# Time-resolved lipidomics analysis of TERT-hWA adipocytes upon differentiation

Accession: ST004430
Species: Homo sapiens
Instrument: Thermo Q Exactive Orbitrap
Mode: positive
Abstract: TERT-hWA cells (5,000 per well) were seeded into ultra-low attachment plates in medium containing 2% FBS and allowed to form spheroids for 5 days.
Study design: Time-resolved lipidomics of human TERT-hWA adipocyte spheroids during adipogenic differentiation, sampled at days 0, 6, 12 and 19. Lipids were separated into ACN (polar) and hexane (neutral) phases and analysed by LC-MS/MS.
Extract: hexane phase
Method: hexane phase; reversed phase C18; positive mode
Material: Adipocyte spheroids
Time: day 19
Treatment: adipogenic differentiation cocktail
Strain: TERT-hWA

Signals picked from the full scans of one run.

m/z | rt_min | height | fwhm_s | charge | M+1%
436.8547 | 33.42 | 1.1e4 | 74 | - | -
634.7583 | 33.42 | 1.0e4 | 60 | - | -
251.9408 | 33.42 | 1.0e4 | 57 | - | -
341.9053 | 33.42 | 9.1e3 | 52 | - | -
436.7588 | 33.42 | 9.0e3 | 79 | - | -
316.1760 | 33.42 | 8.5e3 | 16 | - | -
373.9688 | 33.42 | 8.4e3 | 33 | - | -
404.8078 | 33.42 | 6.8e3 | 22 | - | -
520.3341 | 33.42 | 6.4e3 | 16 | - | -
281.0094 | 33.42 | 6.1e3 | 14 | - | -
400.9303 | 33.47 | 1.4e4 | 49 | - | -
307.9549 | 33.51 | 1.4e4 | 76 | - | -
258.9302 | 33.51 | 1.3e4 | 82 | - | -
572.7276 | 33.51 | 8.1e3 | 33 | - | -
268.1998 | 33.51 | 7.8e3 | 44 | - | -
257.9332 | 33.56 | 1.0e4 | 71 | - | -
606.8060 | 33.56 | 1.0e4 | 49 | - | -
384.8330 | 33.56 | 8.5e3 | 82 | - | -
329.3254 | 33.56 | 7.0e3 | 27 | - | -
406.8993 | 33.56 | 7.0e3 | 25 | - | -
462.8830 | 33.56 | 6.4e3 | 19 | - | -
368.8659 | 33.60 | 1.1e4 | 63 | - | -
464.8754 | 33.60 | 1.0e4 | 57 | - | -
554.7967 | 33.60 | 1.0e4 | 63 | - | -
538.8192 | 33.60 | 8.6e3 | 38 | - | -
690.7716 | 33.60 | 8.4e3 | 38 | - | -
370.8189 | 33.60 | 8.3e3 | 22 | - | -
380.2652 | 33.60 | 6.5e3 | 16 | - | -
404.2657 | 33.65 | 9.4e3 | 60 | - | -
532.8618 | 33.65 | 8.1e3 | 14 | - | -
344.1462 | 33.65 | 7.2e3 | 22 | - | -
432.2391 | 33.65 | 6.6e3 | 14 | - | -
403.8328 | 33.70 | 1.4e4 | 90 | - | -
496.7701 | 33.70 | 1.1e4 | 73 | - | -
354.9373 | 33.70 | 1.1e4 | 95 | - | -
296.1865 | 33.70 | 9.4e3 | 76 | - | -
371.8657 | 33.70 | 8.3e3 | 44 | - | -
472.9224 | 33.70 | 7.4e3 | 30 | - | -
302.9220 | 33.70 | 6.9e3 | 33 | - | -
622.7840 | 33.74 | 1.1e4 | 90 | - | -
384.2966 | 33.74 | 9.1e3 | 95 | - | -
582.7435 | 33.74 | 7.1e3 | 41 | - | -
376.8212 | 33.79 | 1.2e4 | 68 | - | -
298.0641 | 33.79 | 9.7e3 | 57 | - | -
356.2443 | 33.79 | 7.4e3 | 38 | - | -
436.8786 | 33.83 | 1.6e4 | 46 | - | -
562.7164 | 33.83 | 1.2e4 | 84 | - | -
311.9739 | 33.83 | 8.8e3 | 49 | - | -
362.8549 | 33.83 | 6.8e3 | 27 | - | -
463.8910 | 33.88 | 1.0e4 | 73 | - | -
353.0004 | 33.88 | 8.2e3 | 41 | - | -
292.1766 | 33.88 | 8.0e3 | 19 | - | -
251.0009 | 33.92 | 1.2e4 | 106 | - | -
305.9939 | 33.92 | 1.2e4 | 90 | - | -
525.8652 | 33.92 | 8.7e3 | 43 | - | -
276.1448 | 33.92 | 8.0e3 | 19 | - | -
322.2380 | 33.92 | 7.6e3 | 22 | - | -
313.8708 | 33.92 | 7.6e3 | 41 | - | -
328.2133 | 33.97 | 8.9e3 | 68 | - | -
565.8566 | 33.97 | 8.5e3 | 33 | - | -
265.1809 | 33.97 | 7.5e3 | 22 | - | -
587.3679 | 34.01 | 9.9e3 | 57 | - | -
296.8747 | 34.01 | 9.7e3 | 63 | - | -
366.2497 | 34.01 | 8.8e3 | 74 | - | -
348.9333 | 34.06 | 1.4e4 | 79 | - | -
315.2732 | 34.06 | 9.2e3 | 60 | - | -
328.2340 | 34.06 | 8.9e3 | 19 | - | -
267.2322 | 34.10 | 9.1e3 | 13 | - | -
500.7267 | 34.10 | 9.1e3 | 52 | - | -
316.1759 | 34.10 | 7.9e3 | 33 | - | -
389.1679 | 34.10 | 7.9e3 | 43 | - | -
410.9513 | 34.15 | 1.0e4 | 79 | - | -
283.8673 | 34.15 | 9.2e3 | 19 | - | -
257.2118 | 34.15 | 9.0e3 | 32 | - | -
394.8317 | 34.15 | 7.7e3 | 52 | - | -
360.3118 | 34.15 | 7.6e3 | 30 | - | -
388.9388 | 34.15 | 7.6e3 | 24 | - | -
406.2454 | 34.19 | 8.3e3 | 46 | - | -
425.9152 | 34.19 | 7.1e3 | 19 | - | -
453.8910 | 34.19 | 6.9e3 | 13 | - | -
624.7299 | 34.24 | 7.7e3 | 30 | - | -
392.2660 | 34.28 | 9.7e3 | 40 | - | -
391.9201 | 34.28 | 7.7e3 | 22 | - | -
432.8801 | 34.28 | 7.6e3 | 79 | - | -
414.8071 | 34.33 | 1.0e4 | 27 | - | -
433.8207 | 34.33 | 9.7e3 | 65 | - | -
484.8952 | 34.33 | 9.3e3 | 73 | - | -
638.7577 | 34.33 | 8.2e3 | 22 | - | -
276.2331 | 34.37 | 8.7e3 | 87 | - | -
557.3498 | 34.42 | 1.0e4 | 38 | - | -
258.9080 | 34.42 | 7.1e3 | 14 | - | -
543.8435 | 34.46 | 8.7e3 | 11 | - | -
432.2391 | 34.46 | 8.3e3 | 16 | - | -
267.2324 | 34.51 | 8.4e3 | 22 | - | -
338.2335 | 34.55 | 1.0e4 | 35 | - | -
328.1146 | 34.55 | 7.7e3 | 40 | - | -
313.2743 | 34.60 | 7.6e3 | 27 | - | -
388.3428 | 34.60 | 7.6e3 | 38 | - | -
287.2007 | 34.69 | 7.9e3 | 25 | - | -
329.3251 | 34.78 | 7.9e3 | 19 | - | -
